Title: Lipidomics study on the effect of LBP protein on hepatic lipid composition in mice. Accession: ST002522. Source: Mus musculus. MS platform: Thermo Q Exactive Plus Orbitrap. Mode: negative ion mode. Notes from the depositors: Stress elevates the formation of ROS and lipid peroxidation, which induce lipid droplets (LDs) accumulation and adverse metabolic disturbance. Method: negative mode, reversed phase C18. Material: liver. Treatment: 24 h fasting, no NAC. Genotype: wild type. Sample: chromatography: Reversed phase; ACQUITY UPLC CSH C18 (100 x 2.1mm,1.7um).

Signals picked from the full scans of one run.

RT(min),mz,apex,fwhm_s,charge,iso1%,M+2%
0.69,385.8857,1.1e5,22,-,-,-
0.69,517.8008,8.9e4,19,1,45,21
0.80,243.9528,7.5e4,31,-,-,-
0.80,301.9554,6.5e4,26,-,-,-
0.82,326.8880,1.6e5,23,-,-,-
0.84,340.9400,4.9e5,22,1,24,6
0.84,312.8360,1.7e5,22,-,-,-
0.84,222.8404,1.4e5,23,-,-,-
0.84,356.9128,6.2e4,23,1,30,-
0.89,234.8195,4.2e5,5,-,-,-
0.89,443.8234,1.9e5,5,-,-,-
0.89,236.8168,1.4e5,4,-,-,-
0.89,219.8324,1.3e5,26,-,-,-
0.89,445.8201,1.0e5,4,-,-,-
0.89,235.8197,9.7e4,4,-,-,-
0.89,277.8745,9.4e4,28,1,21,34
0.91,207.8363,7.2e5,5,-,-,-
0.91,205.8392,7.1e5,5,-,-,-
0.91,263.7720,5.4e5,5,-,-,-
0.91,219.8450,3.9e5,5,-,-,-
0.91,323.8109,3.3e5,5,-,-,-
0.91,225.7980,2.9e5,5,-,-,-
0.91,227.7951,1.7e5,5,-,-,-
0.93,261.7750,5.2e5,5,-,-,-
0.93,212.9104,4.3e5,8,-,-,-
0.93,200.8050,2.3e5,4,-,-,-
0.93,492.1094,2.1e5,9,-,-,-
0.93,215.8681,1.6e5,4,-,-,-
0.93,219.8912,1.1e5,5,-,-,-
0.96,231.9313,5.8e5,5,-,-,-
0.96,299.9189,3.2e5,4,-,-,-
0.96,262.8191,2.2e5,4,-,-,-
0.96,418.0009,1.4e5,5,-,-,-
0.96,321.0436,1.4e5,8,-,-,-
0.96,377.0702,1.3e5,8,-,-,-
0.96,249.0220,1.3e5,9,-,-,-
0.96,272.9996,1.1e5,6,-,-,-
0.96,387.1141,9.2e4,10,-,-,-
0.96,341.1086,8.9e4,6,-,-,-
0.96,415.2324,7.3e4,17,-,-,-
